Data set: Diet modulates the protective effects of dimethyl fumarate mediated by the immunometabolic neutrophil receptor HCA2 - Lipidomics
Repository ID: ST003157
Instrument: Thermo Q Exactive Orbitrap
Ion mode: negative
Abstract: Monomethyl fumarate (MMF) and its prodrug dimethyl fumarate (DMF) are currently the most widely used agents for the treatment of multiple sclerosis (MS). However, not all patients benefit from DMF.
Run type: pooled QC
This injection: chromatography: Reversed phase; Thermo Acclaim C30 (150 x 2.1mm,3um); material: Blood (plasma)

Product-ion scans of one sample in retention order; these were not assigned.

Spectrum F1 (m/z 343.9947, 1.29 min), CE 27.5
[91.9727, 178]
[91.9775, 142]
[103.9218, 189]
[126.8552, 122]
[158.9650, 120]
[176.1875, 137]
[227.9843, 301]
[256.0164, 468]
[274.0263, 149]
[300.0050, 999]
[343.9956, 779]

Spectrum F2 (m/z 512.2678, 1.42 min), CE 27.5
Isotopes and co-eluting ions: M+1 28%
[54.9902, 21]
[56.9209, 56]
[91.9774, 55]
[206.2043, 31]
[512.2695, 999]

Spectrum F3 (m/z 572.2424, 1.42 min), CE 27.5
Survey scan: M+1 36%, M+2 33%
[91.9776, 50]
[495.2408, 31]
[514.2842, 999]
[536.1951, 31]
[572.2451, 210]

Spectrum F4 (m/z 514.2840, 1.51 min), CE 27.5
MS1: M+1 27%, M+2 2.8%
[57.1451, 51]
[514.2845, 999]

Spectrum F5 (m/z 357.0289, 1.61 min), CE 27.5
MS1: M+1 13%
[91.9749, 36]
[230.0026, 33]
[233.9971, 25]
[245.0526, 65]
[285.0446, 55]
[329.0345, 76]
[357.0296, 999]

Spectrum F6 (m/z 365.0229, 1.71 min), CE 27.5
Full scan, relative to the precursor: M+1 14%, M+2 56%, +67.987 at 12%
[91.9780, 791]
[93.8706, 841]
[127.9922, 880]
[141.0886, 875]
[279.0419, 999]

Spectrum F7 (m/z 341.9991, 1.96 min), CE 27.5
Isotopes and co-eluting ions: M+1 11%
[66.9924, 147]
[91.9745, 288]
[101.9262, 270]
[225.9906, 303]
[254.0210, 510]
[278.7409, 204]
[298.0085, 999]
[328.1196, 180]
[341.9988, 927]

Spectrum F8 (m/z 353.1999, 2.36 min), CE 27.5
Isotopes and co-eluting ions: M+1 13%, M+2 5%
[91.9761, 23]
[96.9611, 46]
[114.9790, 13]
[116.0430, 13]
[251.7796, 16]
[265.0312, 19]
[303.9812, 13]
[353.2004, 999]

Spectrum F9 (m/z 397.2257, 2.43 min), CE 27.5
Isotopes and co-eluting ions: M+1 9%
[91.9750, 61]
[96.9611, 35]
[219.7701, 28]
[281.0083, 37]
[335.3700, 28]
[397.2263, 999]

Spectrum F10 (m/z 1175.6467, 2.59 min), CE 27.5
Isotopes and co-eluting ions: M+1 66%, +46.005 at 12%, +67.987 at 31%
[91.9763, 429]
[111.0686, 56]
[112.9872, 999]
[156.9783, 79]
[194.8849, 65]
[198.7910, 77]
[279.2342, 95]
[288.9837, 74]
[376.8147, 69]
[700.9359, 74]

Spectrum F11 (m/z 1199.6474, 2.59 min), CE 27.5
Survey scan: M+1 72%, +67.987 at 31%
[91.9720, 921]
[91.9784, 931]
[112.9873, 999]
[119.1239, 318]
[178.8511, 303]
[211.8481, 292]
[281.1860, 309]
[298.1343, 312]
[305.0092, 301]
[342.2666, 302]
[445.4778, 358]
[586.3604, 328]
[628.6475, 295]
[826.5166, 499]

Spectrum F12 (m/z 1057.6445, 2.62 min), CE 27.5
[91.9776, 878]
[150.9996, 406]
[233.1846, 369]
[253.2167, 999]
[279.2329, 739]
[478.2961, 754]
[504.3083, 771]

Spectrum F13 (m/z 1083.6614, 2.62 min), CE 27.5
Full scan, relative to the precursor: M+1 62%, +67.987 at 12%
[224.0698, 66]
[279.2331, 999]
[504.3099, 903]

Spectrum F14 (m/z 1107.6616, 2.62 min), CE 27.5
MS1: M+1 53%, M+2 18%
[224.0701, 205]
[242.0801, 61]
[259.2428, 46]
[279.2332, 999]
[303.2330, 972]
[504.3098, 820]
[528.3099, 776]

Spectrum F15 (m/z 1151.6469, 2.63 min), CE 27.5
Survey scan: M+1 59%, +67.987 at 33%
[89.0249, 87]
[91.9772, 138]
[93.8556, 41]
[112.9872, 999]
[147.9679, 41]
[165.8713, 42]
[209.8545, 46]
[224.0694, 48]
[279.2328, 216]
[426.3399, 45]
[504.3112, 156]
[804.5221, 50]

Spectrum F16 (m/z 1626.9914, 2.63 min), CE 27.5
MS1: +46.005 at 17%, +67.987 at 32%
[136.4852, 32]
[143.1112, 38]
[224.0696, 50]
[229.0713, 42]
[239.6232, 51]
[241.2102, 45]
[264.0861, 48]
[278.5677, 46]
[279.2331, 999]
[303.2330, 329]
[504.3102, 942]
[528.3119, 542]
[845.1483, 62]

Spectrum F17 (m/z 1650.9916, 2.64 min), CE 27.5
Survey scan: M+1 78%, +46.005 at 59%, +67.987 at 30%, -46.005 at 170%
[117.7052, 165]
[126.9353, 148]
[137.6829, 157]
[161.4259, 175]
[261.2723, 280]
[269.6538, 264]
[279.2338, 489]
[303.2327, 582]
[439.6072, 257]
[439.6651, 316]
[454.8939, 282]
[504.3063, 442]
[528.3088, 999]
[609.0688, 261]
[660.4884, 335]
[1131.0961, 344]
[1225.9623, 356]

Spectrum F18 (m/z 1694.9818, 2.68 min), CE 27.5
[119.7842, 372]
[154.8332, 430]
[170.6691, 538]
[193.7521, 505]
[261.1960, 566]
[384.7794, 662]
[447.1716, 696]
[643.4301, 748]
[661.9690, 719]
[793.1586, 999]
[858.6677, 830]
[881.8678, 820]

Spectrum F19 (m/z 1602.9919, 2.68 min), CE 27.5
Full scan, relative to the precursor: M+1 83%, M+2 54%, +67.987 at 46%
[224.0696, 67]
[279.2332, 889]
[331.9874, 33]
[381.6093, 32]
[504.3102, 999]
[982.0492, 32]

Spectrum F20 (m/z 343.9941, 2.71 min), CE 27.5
[91.9737, 162]
[95.0122, 52]
[103.9213, 195]
[104.9291, 76]
[105.9253, 78]
[110.0225, 60]
[152.9684, 77]
[158.9635, 86]
[159.8498, 64]
[167.1906, 57]
[227.9847, 241]
[245.9954, 198]
[256.0152, 551]
[271.9722, 106]
[300.0051, 999]
[343.9953, 733]

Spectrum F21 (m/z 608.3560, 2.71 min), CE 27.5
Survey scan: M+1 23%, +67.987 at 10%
[89.0251, 999]
[91.9721, 53]
[91.9776, 44]
[279.2333, 208]
[504.3099, 58]

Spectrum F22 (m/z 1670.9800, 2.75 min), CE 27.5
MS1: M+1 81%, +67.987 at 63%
[142.8387, 574]
[144.5569, 493]
[154.4681, 534]
[179.9722, 548]
[215.4019, 586]
[216.0678, 686]
[266.7503, 769]
[382.5908, 876]
[536.7123, 999]
[595.8841, 932]

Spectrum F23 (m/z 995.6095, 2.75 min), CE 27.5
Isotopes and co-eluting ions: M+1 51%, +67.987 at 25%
[91.9719, 119]
[91.9781, 196]
[279.2334, 999]
[419.2763, 61]
[476.2784, 401]
[924.5023, 70]
[960.9564, 60]

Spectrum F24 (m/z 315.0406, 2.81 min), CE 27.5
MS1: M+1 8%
[75.0730, 18]
[91.9735, 24]
[271.0514, 105]
[289.0617, 36]
[315.0416, 999]

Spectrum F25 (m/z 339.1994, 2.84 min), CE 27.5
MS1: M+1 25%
[55.0298, 12]
[111.9441, 12]
[116.9104, 14]
[339.1997, 999]

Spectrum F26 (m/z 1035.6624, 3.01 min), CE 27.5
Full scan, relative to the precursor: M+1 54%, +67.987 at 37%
[91.9778, 32]
[224.0709, 62]
[255.2060, 34]
[255.2333, 999]
[480.3099, 867]

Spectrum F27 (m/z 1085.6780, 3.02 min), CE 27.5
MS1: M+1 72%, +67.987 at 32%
[91.9716, 317]
[91.9778, 512]
[146.1845, 124]
[254.8652, 147]
[255.2331, 814]
[305.2478, 999]
[409.2090, 157]
[480.3104, 670]
[530.3254, 559]
[927.8033, 152]

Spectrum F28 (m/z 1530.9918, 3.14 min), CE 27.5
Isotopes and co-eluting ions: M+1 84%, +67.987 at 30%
[224.0698, 46]
[255.2333, 647]
[480.3099, 999]

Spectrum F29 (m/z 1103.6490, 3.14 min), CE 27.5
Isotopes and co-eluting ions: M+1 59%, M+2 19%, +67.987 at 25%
[91.9738, 31]
[112.9871, 999]
[255.2332, 154]
[480.3100, 221]

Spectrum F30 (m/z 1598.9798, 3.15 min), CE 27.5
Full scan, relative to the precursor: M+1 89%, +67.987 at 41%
[112.9870, 999]
[114.0756, 70]
[210.4112, 124]
[238.5982, 122]
[255.2343, 324]
[332.5836, 146]
[348.3077, 144]
[424.3354, 136]
[454.2606, 158]
[480.3094, 752]

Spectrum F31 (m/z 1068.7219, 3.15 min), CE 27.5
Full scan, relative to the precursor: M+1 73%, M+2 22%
[91.9722, 297]
[91.9787, 264]
[144.1111, 63]
[224.0705, 128]
[255.2334, 699]
[255.2976, 65]
[288.2924, 999]
[480.3095, 864]
[513.3693, 899]
[949.7916, 82]

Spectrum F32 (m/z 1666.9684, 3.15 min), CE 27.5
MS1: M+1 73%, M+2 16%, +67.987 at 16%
[116.2596, 390]
[121.3231, 460]
[121.5897, 401]
[122.6164, 399]
[147.6011, 511]
[176.9583, 537]
[195.8120, 542]
[358.7416, 705]
[480.3153, 827]
[503.9207, 846]
[1429.5126, 999]

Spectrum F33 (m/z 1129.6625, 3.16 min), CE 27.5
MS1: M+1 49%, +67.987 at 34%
[91.9769, 716]
[112.9869, 999]
[169.8711, 115]
[181.0909, 144]
[337.7524, 128]
[356.4136, 126]
[493.8462, 156]
[546.1915, 122]
[619.7896, 156]
[754.0416, 146]

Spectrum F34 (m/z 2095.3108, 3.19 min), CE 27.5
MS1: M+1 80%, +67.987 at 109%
[148.7283, 309]
[175.0183, 298]
[226.2379, 344]
[232.1883, 365]
[232.4768, 282]
[242.0768, 331]
[255.2331, 700]
[258.3807, 351]
[480.3102, 999]
[1113.4712, 530]

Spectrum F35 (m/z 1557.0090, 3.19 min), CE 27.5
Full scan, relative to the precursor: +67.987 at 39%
[128.5956, 90]
[173.3755, 90]
[224.0702, 141]
[242.0510, 93]
[255.2335, 909]
[256.2366, 187]
[281.2483, 494]
[282.2520, 146]
[289.1485, 102]
[468.7345, 126]
[477.1049, 108]
[480.3098, 999]
[481.3123, 245]
[506.3236, 556]
[507.3269, 236]
[696.7385, 133]
[841.5298, 113]
[1120.7765, 136]

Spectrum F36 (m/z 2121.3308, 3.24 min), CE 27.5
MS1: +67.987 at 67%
[146.8376, 539]
[156.0733, 577]
[163.2837, 589]
[182.2884, 562]
[193.9152, 617]
[198.9019, 529]
[227.5699, 661]
[256.2716, 597]
[281.2481, 657]
[329.0984, 732]
[619.7970, 863]
[860.2438, 913]
[1092.1504, 999]

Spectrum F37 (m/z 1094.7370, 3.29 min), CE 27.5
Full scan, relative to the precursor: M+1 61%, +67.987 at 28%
[91.9754, 88]
[139.9615, 34]
[157.0193, 32]
[169.8461, 32]
[224.0705, 123]
[242.0803, 35]
[281.2484, 999]
[288.2926, 954]
[494.3942, 37]
[506.3245, 915]
[513.2937, 49]
[513.3695, 877]
[560.9803, 35]
[632.4163, 44]

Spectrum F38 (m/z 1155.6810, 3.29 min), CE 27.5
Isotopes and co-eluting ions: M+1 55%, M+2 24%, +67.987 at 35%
[91.9725, 71]
[91.9771, 106]
[112.9872, 999]
[135.0880, 63]
[281.2494, 105]
[420.8017, 66]
[506.3252, 282]
[905.8201, 65]

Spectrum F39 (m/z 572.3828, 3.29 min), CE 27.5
[224.0705, 74]
[287.2864, 999]
[512.3612, 269]

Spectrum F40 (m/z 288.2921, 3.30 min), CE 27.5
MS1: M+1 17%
[91.9728, 200]
[91.9789, 100]
[144.9107, 34]
[277.1689, 33]
[288.2926, 999]

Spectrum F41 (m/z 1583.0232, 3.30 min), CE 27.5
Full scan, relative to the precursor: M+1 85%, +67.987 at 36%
[138.4058, 81]
[203.8283, 93]
[205.0738, 96]
[213.3777, 94]
[221.6389, 101]
[239.3688, 121]
[248.4506, 105]
[255.2331, 259]
[281.2478, 649]
[410.3281, 152]
[480.3096, 460]
[506.3265, 999]
[738.9512, 164]
[981.4259, 152]

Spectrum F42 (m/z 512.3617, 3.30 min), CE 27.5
[91.9769, 50]
[224.0701, 98]
[255.2334, 70]
[256.2368, 53]
[257.2395, 81]
[287.2864, 999]
[512.3609, 90]

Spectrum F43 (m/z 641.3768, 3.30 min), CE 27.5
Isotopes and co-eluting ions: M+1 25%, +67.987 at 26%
[91.9766, 999]
[202.0259, 214]
[206.8792, 185]
[222.2260, 194]
[457.9716, 183]

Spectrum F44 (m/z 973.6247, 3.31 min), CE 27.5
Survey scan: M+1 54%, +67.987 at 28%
[67.9177, 100]
[91.9730, 467]
[91.9795, 208]
[139.8456, 138]
[174.9867, 136]
[215.8017, 117]
[255.2333, 999]
[345.2894, 124]
[388.3560, 123]
[452.2727, 289]
[491.1352, 133]
[506.7676, 121]

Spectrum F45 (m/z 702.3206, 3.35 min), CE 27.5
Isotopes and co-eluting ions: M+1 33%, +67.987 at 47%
[86.8911, 295]
[91.9737, 999]
[109.8859, 306]
[112.9864, 443]
[218.7874, 318]

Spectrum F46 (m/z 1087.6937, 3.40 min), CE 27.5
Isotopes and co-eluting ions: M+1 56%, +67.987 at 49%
[91.9746, 384]
[134.1354, 69]
[224.0710, 71]
[281.2485, 999]
[506.3260, 876]

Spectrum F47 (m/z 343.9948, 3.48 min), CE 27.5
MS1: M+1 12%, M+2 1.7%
[51.9722, 47]
[91.9729, 101]
[91.9787, 122]
[103.9213, 142]
[104.9289, 73]
[145.0065, 52]
[158.9637, 108]
[227.9843, 129]
[245.9946, 165]
[256.0152, 541]
[274.0252, 96]
[300.0056, 999]
[320.3647, 62]
[325.9948, 127]
[343.9952, 719]

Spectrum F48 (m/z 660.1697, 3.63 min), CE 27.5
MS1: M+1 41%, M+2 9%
[66.9098, 56]
[90.8655, 50]
[91.9722, 59]
[91.9773, 102]
[144.1132, 50]
[246.8430, 47]
[247.9541, 45]
[511.1640, 228]
[526.1826, 233]
[570.1729, 476]
[594.2475, 51]
[602.1628, 999]
[632.7057, 52]

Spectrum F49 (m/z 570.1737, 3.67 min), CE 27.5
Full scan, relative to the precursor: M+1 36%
[91.9727, 225]
[91.9778, 285]
[163.8437, 150]
[178.0960, 183]
[206.9545, 156]
[218.1361, 184]
[302.1539, 154]
[380.4252, 215]
[511.1581, 999]
[526.1812, 522]
[570.1726, 309]

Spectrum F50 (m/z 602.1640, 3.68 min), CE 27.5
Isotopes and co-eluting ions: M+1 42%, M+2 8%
[65.9451, 513]
[91.9730, 999]
[91.9781, 820]
[602.1647, 846]

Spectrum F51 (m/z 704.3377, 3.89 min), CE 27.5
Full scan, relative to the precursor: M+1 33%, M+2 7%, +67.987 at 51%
[91.9774, 909]
[112.9875, 999]
[116.1446, 384]
[296.2635, 340]
[321.0763, 409]
[421.9478, 411]

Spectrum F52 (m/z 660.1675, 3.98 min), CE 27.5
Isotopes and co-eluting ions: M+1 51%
[91.9758, 999]
[117.8788, 163]
[251.2536, 166]
[264.8738, 178]
[570.1735, 306]
[602.1614, 832]
[615.1759, 202]

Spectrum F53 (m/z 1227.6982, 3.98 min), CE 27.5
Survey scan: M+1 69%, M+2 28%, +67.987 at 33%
[91.9754, 356]
[112.1284, 38]
[112.9872, 999]
[127.0003, 35]
[180.9735, 51]
[283.2654, 51]
[508.3402, 101]
[535.4142, 47]
[583.6074, 37]
[657.0659, 40]
[765.9675, 42]

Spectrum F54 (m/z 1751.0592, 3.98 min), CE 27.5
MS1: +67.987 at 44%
[153.0015, 326]
[180.9753, 432]
[283.2637, 760]
[413.0946, 490]
[488.7254, 592]
[508.3410, 999]
[1120.9136, 585]

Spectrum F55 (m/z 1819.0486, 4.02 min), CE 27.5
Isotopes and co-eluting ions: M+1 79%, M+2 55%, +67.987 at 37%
[153.6148, 607]
[218.1725, 633]
[235.5297, 682]
[324.5973, 638]
[427.5780, 756]
[696.1313, 999]
[760.9491, 836]
[773.0098, 918]

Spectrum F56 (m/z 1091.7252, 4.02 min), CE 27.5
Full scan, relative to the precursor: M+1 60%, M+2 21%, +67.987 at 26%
[91.9751, 42]
[224.0700, 84]
[283.2644, 866]
[508.3409, 999]

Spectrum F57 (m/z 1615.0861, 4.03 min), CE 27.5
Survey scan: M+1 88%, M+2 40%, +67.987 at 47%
[224.0699, 40]
[283.2644, 660]
[508.3409, 999]

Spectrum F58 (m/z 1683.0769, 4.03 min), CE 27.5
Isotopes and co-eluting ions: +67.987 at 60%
[120.2795, 100]
[125.7057, 110]
[144.8616, 114]
[194.3286, 116]
[219.2833, 127]
[228.9611, 139]
[250.8799, 172]
[283.2646, 744]
[284.2686, 176]
[370.3436, 178]
[390.3932, 180]
[508.3386, 999]
[509.3408, 366]
[551.9046, 171]
[593.5782, 183]
[739.8508, 222]
[899.1614, 219]

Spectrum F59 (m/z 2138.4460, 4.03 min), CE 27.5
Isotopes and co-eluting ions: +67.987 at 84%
[283.2642, 568]
[284.2676, 45]
[508.3413, 999]
[509.3450, 128]
[568.3691, 41]

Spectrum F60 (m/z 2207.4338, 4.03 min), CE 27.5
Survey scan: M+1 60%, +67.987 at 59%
[157.1649, 54]
[211.7542, 63]
[216.7122, 69]
[265.5646, 69]
[283.2646, 541]
[323.2314, 66]
[396.5076, 81]
[408.6579, 81]
[446.4242, 84]
[508.3419, 999]
[509.3452, 146]
[1699.1311, 101]

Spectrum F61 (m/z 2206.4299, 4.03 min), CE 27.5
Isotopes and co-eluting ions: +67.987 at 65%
[156.8060, 201]
[198.9715, 214]
[211.7580, 180]
[214.0820, 213]
[217.9792, 165]
[228.9298, 194]
[283.2652, 567]
[307.4527, 195]
[382.1763, 261]
[383.1319, 212]
[508.3429, 999]
[533.1130, 311]
[1067.6984, 354]
[1087.6724, 293]
[1240.7131, 291]
[2175.2532, 303]

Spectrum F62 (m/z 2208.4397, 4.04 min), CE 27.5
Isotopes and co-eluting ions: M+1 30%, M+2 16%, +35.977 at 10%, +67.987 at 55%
[155.2649, 72]
[283.2646, 635]
[286.1014, 80]
[329.8340, 95]
[508.3402, 999]
[509.3482, 196]
[595.0024, 104]
[611.7285, 101]
[862.1813, 112]
[1323.2843, 124]

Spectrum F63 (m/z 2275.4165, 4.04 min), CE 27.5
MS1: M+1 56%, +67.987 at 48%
[168.4857, 136]
[263.4691, 166]
[283.2652, 414]
[368.0561, 178]
[397.5153, 168]
[508.3422, 999]
[1507.2632, 287]

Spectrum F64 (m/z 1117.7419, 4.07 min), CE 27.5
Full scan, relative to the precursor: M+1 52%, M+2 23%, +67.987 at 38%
[77.9327, 198]
[84.1135, 235]
[91.9723, 548]
[91.9784, 725]
[151.0938, 216]
[162.1868, 250]
[242.8003, 222]
[283.2635, 999]
[309.2801, 880]
[325.2105, 242]
[411.4282, 232]
[430.1965, 227]
[508.3421, 865]
[517.1085, 251]
[534.3544, 660]
[538.4405, 231]
[544.2252, 229]
[719.8326, 258]

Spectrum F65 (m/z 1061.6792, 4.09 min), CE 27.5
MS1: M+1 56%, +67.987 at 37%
[87.9660, 118]
[91.9732, 259]
[91.9785, 215]
[96.8757, 118]
[141.0041, 106]
[283.2646, 999]
[347.8886, 125]
[538.3153, 467]
[624.8075, 137]
[769.0761, 152]
[807.0663, 130]
[957.8967, 128]

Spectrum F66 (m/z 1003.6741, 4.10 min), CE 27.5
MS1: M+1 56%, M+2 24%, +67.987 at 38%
[91.9769, 278]
[97.0412, 42]
[190.1112, 45]
[196.0388, 88]
[227.2742, 41]
[283.2644, 999]
[283.2933, 71]
[340.0197, 39]
[451.7899, 43]
[480.3099, 421]
[568.9369, 45]
[677.6021, 54]

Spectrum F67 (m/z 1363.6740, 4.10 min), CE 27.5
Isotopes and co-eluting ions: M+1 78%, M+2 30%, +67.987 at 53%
[100.9428, 122]
[112.9872, 999]
[134.0208, 103]
[180.9746, 143]
[224.8080, 127]
[248.9615, 182]
[610.1859, 136]
[738.3537, 159]
[934.9775, 150]
[1037.1830, 147]

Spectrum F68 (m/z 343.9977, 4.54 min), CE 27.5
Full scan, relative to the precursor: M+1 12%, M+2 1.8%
[87.9257, 106]
[91.9772, 122]
[103.9217, 118]
[104.9294, 129]
[227.9854, 138]
[245.9953, 104]
[256.0141, 608]
[281.9374, 110]
[300.0058, 999]
[343.9949, 576]

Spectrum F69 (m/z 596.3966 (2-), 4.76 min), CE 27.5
[91.9775, 71]
[137.3760, 35]
[204.0295, 37]
[224.0701, 79]
[249.2665, 38]
[311.2956, 999]
[464.9195, 38]
[536.3714, 686]
[722.3833, 44]
[847.5856, 40]

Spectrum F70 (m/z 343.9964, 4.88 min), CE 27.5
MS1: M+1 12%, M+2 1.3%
[91.9726, 143]
[91.9780, 141]
[103.9217, 372]
[158.9634, 169]
[227.9850, 196]
[245.9960, 161]
[256.0165, 441]
[300.0051, 999]
[343.9943, 628]

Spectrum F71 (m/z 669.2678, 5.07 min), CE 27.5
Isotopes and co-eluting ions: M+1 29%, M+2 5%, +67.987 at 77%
[91.9765, 92]
[161.0801, 31]
[324.8868, 32]
[386.8851, 32]
[465.3047, 999]
[465.3716, 33]
[473.7228, 33]
[501.9680, 36]
[533.2905, 71]
[560.9901, 42]

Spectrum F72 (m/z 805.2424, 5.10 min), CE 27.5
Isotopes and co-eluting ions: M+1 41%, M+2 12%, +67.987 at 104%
[66.9981, 75]
[73.9699, 79]
[82.8851, 69]
[90.0366, 85]
[91.9737, 178]
[91.9787, 96]
[123.0722, 82]
[218.8679, 80]
[465.3062, 999]
[533.2940, 323]
[614.7808, 90]

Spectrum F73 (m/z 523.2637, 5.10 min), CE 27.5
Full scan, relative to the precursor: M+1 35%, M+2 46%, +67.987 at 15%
[85.0835, 31]
[91.9731, 74]
[91.9780, 40]
[96.9613, 46]
[190.0740, 36]
[392.4465, 38]
[465.3043, 999]
[523.2636, 202]

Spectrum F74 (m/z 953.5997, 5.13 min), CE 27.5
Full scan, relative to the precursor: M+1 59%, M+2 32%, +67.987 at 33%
[71.0313, 173]
[91.9748, 999]
[92.9433, 189]
[102.9904, 194]
[162.8545, 222]
[344.6816, 217]
[465.3036, 688]
[500.3000, 251]
[953.5938, 291]
